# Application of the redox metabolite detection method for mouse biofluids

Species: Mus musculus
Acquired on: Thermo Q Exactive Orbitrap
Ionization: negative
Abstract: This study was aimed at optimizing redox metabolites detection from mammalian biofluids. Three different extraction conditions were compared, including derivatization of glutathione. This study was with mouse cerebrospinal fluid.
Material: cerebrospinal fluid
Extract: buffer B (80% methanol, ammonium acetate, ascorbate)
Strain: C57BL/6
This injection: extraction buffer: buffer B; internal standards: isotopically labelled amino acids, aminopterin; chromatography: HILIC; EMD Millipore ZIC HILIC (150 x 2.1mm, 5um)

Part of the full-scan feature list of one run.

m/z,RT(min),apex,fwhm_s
395.970,10.26,2.8e4,19
201.114,10.26,2.4e4,33
144.031,10.26,2.4e4,44
279.054,10.29,1.6e5,5
95.980,10.29,1.5e5,55
232.925,10.29,1.4e5,79
173.958,10.29,1.0e5,63
180.959,10.29,8.2e4,77
241.036,10.29,7.0e4,22
246.931,10.29,6.5e4,53
174.955,10.29,6.3e4,75
328.880,10.29,5.3e4,24
188.021,10.29,4.9e4,28
251.016,10.29,4.3e4,28
124.988,10.29,3.4e4,44
400.869,10.29,2.9e4,10
149.995,10.29,2.5e4,44
170.997,10.29,2.3e4,20
306.898,10.29,2.2e4,10
166.958,10.29,2.0e4,9
146.966,10.29,2.0e4,15
296.883,10.29,1.8e4,9
103.004,10.33,1.8e5,9
122.968,10.33,1.3e5,65
298.047,10.33,3.4e4,9
93.019,10.33,3.4e4,9
234.922,10.33,2.1e4,7
101.061,10.37,1.5e5,55
87.045,10.37,1.3e5,85
328.926,10.37,3.8e4,37
220.937,10.37,3.8e4,16
155.072,10.37,2.6e4,40
256.891,10.37,2.5e4,25
188.955,10.37,2.4e4,28
172.971,10.37,2.4e4,15
269.013,10.39,6.5e4,12
258.922,10.40,6.5e4,83
275.125,10.40,4.1e4,11
292.892,10.40,3.0e4,18
310.903,10.40,3.0e4,40
233.925,10.40,2.9e4,7
242.031,10.40,2.7e4,4
261.029,10.40,2.3e4,12
124.020,10.40,2.3e4,13
257.925,10.40,2.0e4,29
197.959,10.40,1.9e4,37
259.921,10.40,1.9e4,23
194.083,10.40,1.9e4,46
247.031,10.42,1.9e5,15
320.916,10.44,4.1e4,19
326.933,10.44,3.7e4,20
291.037,10.44,3.2e4,45
249.027,10.44,2.3e4,13
308.063,10.44,2.2e4,19
309.006,10.44,2.1e4,13
145.015,10.48,7.2e4,22
406.904,10.48,4.5e4,27
127.002,10.48,3.8e4,20
157.051,10.48,2.0e4,33
210.932,10.48,1.9e4,13
398.968,10.48,1.9e4,18
304.068,10.50,1.0e5,17
398.981,10.50,6.7e4,15
376.999,10.51,6.3e4,13
420.963,10.51,5.6e4,19
372.058,10.51,5.2e4,20
208.935,10.51,4.9e4,78
304.951,10.51,4.9e4,21
185.021,10.51,4.2e4,24
260.961,10.51,4.2e4,20
228.013,10.51,4.2e4,18
170.994,10.51,4.1e4,18
449.989,10.51,3.0e4,8
198.005,10.51,3.0e4,24
360.909,10.51,2.8e4,18
93.019,10.51,2.8e4,15
442.945,10.51,2.7e4,8
228.052,10.51,2.7e4,21
170.997,10.51,2.4e4,9
151.997,10.51,2.3e4,9
238.967,10.51,2.2e4,13
112.999,10.51,2.0e4,42
366.927,10.51,2.0e4,18
96.009,10.51,2.0e4,9
128.997,10.55,1.5e5,55
86.025,10.55,1.3e5,20
151.041,10.55,1.2e5,85
174.005,10.55,9.8e4,15
206.031,10.55,9.3e4,18
130.015,10.55,8.3e4,18
112.004,10.55,8.0e4,15
238.979,10.55,6.7e4,20
102.020,10.55,5.7e4,15
280.978,10.55,4.8e4,24
158.010,10.55,4.5e4,20
254.944,10.55,4.1e4,21
134.048,10.55,4.1e4,22
406.026,10.55,2.7e4,11
232.962,10.55,2.6e4,22
428.008,10.55,2.6e4,11
194.977,10.55,2.1e4,9
208.994,10.55,2.0e4,20
334.897,10.55,1.9e4,10
105.022,10.59,6.3e4,7
313.932,10.59,4.9e4,18
140.012,10.59,4.3e4,13
182.965,10.59,3.8e4,241
195.987,10.59,3.1e4,13
213.144,10.59,2.3e4,46
141.031,10.59,2.0e4,24
115.004,10.62,1.3e5,11
326.189,10.62,6.1e4,7
340.205,10.62,4.1e4,4
193.036,10.62,3.9e4,24
236.989,10.62,3.2e4,7
309.175,10.62,3.1e4,9
172.026,10.62,3.0e4,22
137.987,10.62,2.8e4,45
499.152,10.62,2.5e4,7
186.005,10.62,2.1e4,13
316.982,10.62,2.0e4,4
333.061,10.64,5.4e4,10
290.053,10.64,2.0e4,12
168.976,10.66,1.0e5,15
244.047,10.66,5.5e4,12
166.041,10.66,3.6e4,160
272.042,10.66,3.3e4,10
163.025,10.66,3.2e4,20
390.953,10.66,3.0e4,9
179.990,10.66,2.3e4,48
110.025,10.69,1.5e5,55
227.072,10.69,3.7e4,20
288.950,10.69,2.2e4,9
343.032,10.69,2.1e4,24
125.025,10.73,2.5e4,20
358.957,10.73,2.0e4,19
321.047,10.75,2.9e4,13
279.053,10.77,1.3e5,5
88.988,10.77,7.0e4,9
146.994,10.77,6.9e4,13
407.009,10.77,6.6e4,16
321.028,10.77,6.5e4,14
450.973,10.77,5.0e4,10
72.993,10.77,3.6e4,64
125.900,10.77,2.9e4,28
200.987,10.77,2.8e4,13
247.046,10.77,2.5e4,11
145.088,10.77,2.4e4,18
466.988,10.77,2.1e4,6
326.995,10.77,1.9e4,9
392.017,10.80,1.9e5,12
135.024,10.80,1.3e5,15
428.991,10.80,7.0e4,14
284.955,10.80,6.4e4,35
326.975,10.80,5.0e4,15
363.002,10.80,4.9e4,8
458.990,10.80,4.4e4,15
309.993,10.80,4.4e4,19
135.045,10.80,4.3e4,87
93.019,10.80,3.3e4,11
268.990,10.80,3.0e4,26
168.013,10.80,2.5e4,9
426.984,10.80,2.1e4,12
223.134,10.80,2.0e4,9
310.990,10.84,1.9e5,19
135.022,10.84,1.5e5,7
115.040,10.84,1.2e5,133
93.035,10.84,1.1e5,114
96.978,10.84,8.6e4,9
474.966,10.84,8.0e4,14
129.056,10.84,7.7e4,137
133.087,10.84,6.9e4,493
78.959,10.84,4.9e4,68
268.978,10.84,4.3e4,36
460.006,10.84,4.2e4,15
262.973,10.84,4.2e4,25
348.957,10.84,4.1e4,28
201.003,10.84,4.0e4,20
207.005,10.84,3.6e4,11
127.040,10.84,2.5e4,131
704.975,10.84,2.4e4,15
199.135,10.84,2.2e4,31
200.972,10.84,2.0e4,13
502.967,10.84,2.0e4,26
255.240,10.84,2.0e4,8
422.994,10.86,2.4e4,7
480.985,10.88,1.4e5,19
177.093,10.88,1.3e5,633
350.043,10.88,1.2e5,10
88.988,10.88,1.0e5,15
452.984,10.88,5.8e4,14
374.038,10.88,5.2e4,20
244.963,10.88,4.7e4,18
710.989,10.88,3.5e4,11
326.962,10.88,3.2e4,22
116.983,10.88,3.2e4,24
689.011,10.88,3.1e4,15
118.015,10.88,2.7e4,15
131.072,10.88,2.6e4,116
732.973,10.88,2.5e4,11
96.009,10.88,2.5e4,22
726.959,10.88,2.5e4,13
119.050,10.88,2.4e4,151
395.018,10.88,2.3e4,12
194.997,10.88,2.3e4,20
244.972,10.88,2.2e4,15
201.114,10.88,2.0e4,13
459.991,10.88,1.9e4,13
547.222,10.88,1.9e4,9
206.990,10.91,1.1e5,39
138.020,10.91,8.4e4,139
415.039,10.91,8.4e4,11
456.995,10.91,5.4e4,11
395.066,10.91,3.7e4,16
407.030,10.91,2.9e4,15
496.959,10.91,2.8e4,14
93.019,10.91,2.0e4,13
473.172,10.93,3.7e4,12
392.031,10.95,1.3e5,9
207.022,10.95,7.5e4,9
228.985,10.95,7.0e4,25
135.041,10.95,6.3e4,9
391.034,10.95,5.4e4,10
230.001,10.95,5.0e4,23
250.979,10.95,4.3e4,34
207.025,10.95,3.7e4,11
406.027,10.95,3.4e4,12
74.025,10.95,2.7e4,24
172.986,10.95,2.3e4,24
172.971,10.95,2.0e4,9
194.083,10.95,1.9e4,13
135.037,10.99,1.4e5,7
198.003,10.99,1.3e5,13
388.968,10.99,8.2e4,22
237.996,10.99,6.0e4,10
132.031,10.99,5.6e4,15
177.025,10.99,4.4e4,13
449.992,10.99,3.2e4,8
305.065,10.99,2.9e4,10
387.018,10.99,2.6e4,19
231.979,10.99,2.3e4,10
308.970,10.99,2.2e4,23
141.056,10.99,2.1e4,15
466.947,10.99,2.0e4,7
427.997,10.99,2.0e4,7
387.972,11.01,2.5e4,20
185.010,11.02,1.3e5,11
279.055,11.02,1.2e5,4
112.989,11.02,1.0e5,13
239.005,11.02,9.3e4,25
428.009,11.02,4.3e4,12
238.009,11.02,3.9e4,13
278.059,11.02,3.4e4,8
320.064,11.02,3.0e4,17
113.996,11.02,2.4e4,9
136.975,11.02,2.0e4,15
135.026,11.06,1.8e5,9
94.984,11.06,6.5e4,11
152.984,11.06,5.4e4,13
176.029,11.06,5.3e4,13
361.044,11.06,4.2e4,10
114.937,11.06,3.7e4,22
306.988,11.06,3.3e4,5
316.983,11.06,2.7e4,12
123.057,11.06,2.7e4,35
94.978,11.06,2.6e4,9
247.047,11.06,2.5e4,12
352.054,11.06,2.4e4,14
426.939,11.06,2.3e4,3
181.015,11.06,2.3e4,22
142.999,11.06,2.2e4,31
334.043,11.06,2.2e4,14
153.093,11.06,1.9e4,35
455.097,11.08,3.2e4,12
406.904,11.08,3.2e4,28
350.927,11.10,3.5e4,37
488.112,11.10,3.0e4,15
170.998,11.10,2.6e4,13
334.993,11.10,2.2e4,15
124.988,11.10,2.2e4,13
87.045,11.13,1.2e5,31
290.972,11.13,7.4e4,40
220.147,11.13,3.6e4,11
93.019,11.13,2.7e4,15
386.974,11.13,1.9e4,11
199.025,11.17,6.7e4,39
208.935,11.17,3.2e4,39
309.175,11.17,3.0e4,13
173.082,11.17,2.8e4,42
142.015,11.17,2.5e4,28
485.135,11.17,2.5e4,9
174.948,11.17,2.5e4,37
243.016,11.17,2.5e4,15
289.116,11.17,2.3e4,9
125.061,11.17,2.3e4,55
197.958,11.17,2.0e4,26
152.927,11.17,2.0e4,20
96.009,11.17,1.9e4,13
73.030,11.21,6.9e4,390
303.084,11.21,3.4e4,14
212.076,11.21,2.2e4,44
118.952,11.21,2.1e4,26
128.997,11.24,1.2e5,59
292.892,11.24,2.7e4,34
96.978,11.28,1.1e5,13
313.932,11.28,6.7e4,14
356.944,11.28,4.9e4,21
93.019,11.28,2.9e4,18
290.052,11.28,2.8e4,17
140.981,11.28,2.7e4,15
124.988,11.28,2.3e4,15
192.920,11.28,2.2e4,31
180.974,11.28,2.1e4,9
286.913,11.28,1.9e4,11
232.925,11.32,1.5e5,35
158.944,11.32,3.4e4,35
336.899,11.32,2.3e4,10
266.152,11.34,2.2e4,12
241.036,11.35,7.2e4,23
279.053,11.35,6.1e4,13
132.868,11.35,4.4e4,39
259.013,11.35,3.6e4,19
235.954,11.35,3.3e4,9
125.900,11.35,2.1e4,15
148.962,11.35,2.1e4,33
257.925,11.35,2.0e4,14
310.903,11.37,2.7e4,28
224.916,11.39,3.6e4,23
251.016,11.39,3.6e4,25
155.947,11.39,3.0e4,33
100.986,11.42,1.9e5,15
110.025,11.42,1.5e5,125
156.943,11.42,1.5e5,37
95.980,11.42,1.3e5,44
151.040,11.42,1.1e5,39
127.999,11.42,3.7e4,33
223.134,11.42,2.0e4,9
249.171,11.42,2.0e4,9
145.015,11.46,8.2e4,39
328.880,11.46,4.7e4,18
320.896,11.46,2.9e4,18
318.047,11.46,2.7e4,26
134.865,11.46,2.4e4,33
144.031,11.46,2.3e4,37
221.182,11.46,2.1e4,19
203.056,11.46,2.0e4,18
88.988,11.50,1.7e5,7
279.053,11.50,1.5e5,7
334.897,11.50,3.3e4,20
324.058,11.50,2.1e4,7
80.965,11.53,1.1e5,150
244.906,11.53,2.9e4,38
130.087,11.53,2.1e4,13
153.092,11.53,2.0e4,13
224.028,11.53,1.9e4,11
96.978,11.57,8.7e4,11
83.014,11.57,2.6e4,37
165.997,11.57,2.4e4,156
322.899,11.57,2.4e4,16
123.009,11.57,1.9e4,11
306.986,11.59,2.1e4,11
158.010,11.61,6.5e4,20
154.015,11.61,4.7e4,430
188.020,11.61,4.5e4,20
184.938,11.61,3.8e4,18
199.098,11.61,3.2e4,55
150.002,11.61,3.2e4,200
137.991,11.61,1.9e4,13
87.045,11.64,1.2e5,24
348.917,11.64,1.2e5,14
290.947,11.64,8.0e4,14
336.058,11.64,7.2e4,24
269.943,11.64,7.1e4,14
138.988,11.64,6.8e4,18
128.968,11.64,5.1e4,15
256.927,11.64,4.7e4,15
183.987,11.64,3.9e4,15
367.928,11.64,3.7e4,13
250.910,11.64,3.5e4,17
234.933,11.64,3.5e4,20
170.010,11.64,3.4e4,18
192.962,11.64,2.7e4,15
93.019,11.64,2.7e4,13
197.958,11.64,2.6e4,31
368.925,11.64,2.5e4,10
199.134,11.64,2.5e4,39
274.925,11.64,2.3e4,19
212.970,11.64,2.3e4,13
284.922,11.64,1.9e4,7
444.905,11.66,2.5e4,17
340.932,11.66,2.3e4,9
101.061,11.68,1.5e5,59
110.970,11.68,1.2e5,15
150.963,11.68,1.0e5,15
200.966,11.68,1.0e5,13
198.955,11.68,9.5e4,289
216.935,11.68,9.2e4,18
96.978,11.68,8.0e4,15
144.946,11.68,4.3e4,15
211.972,11.68,4.3e4,15
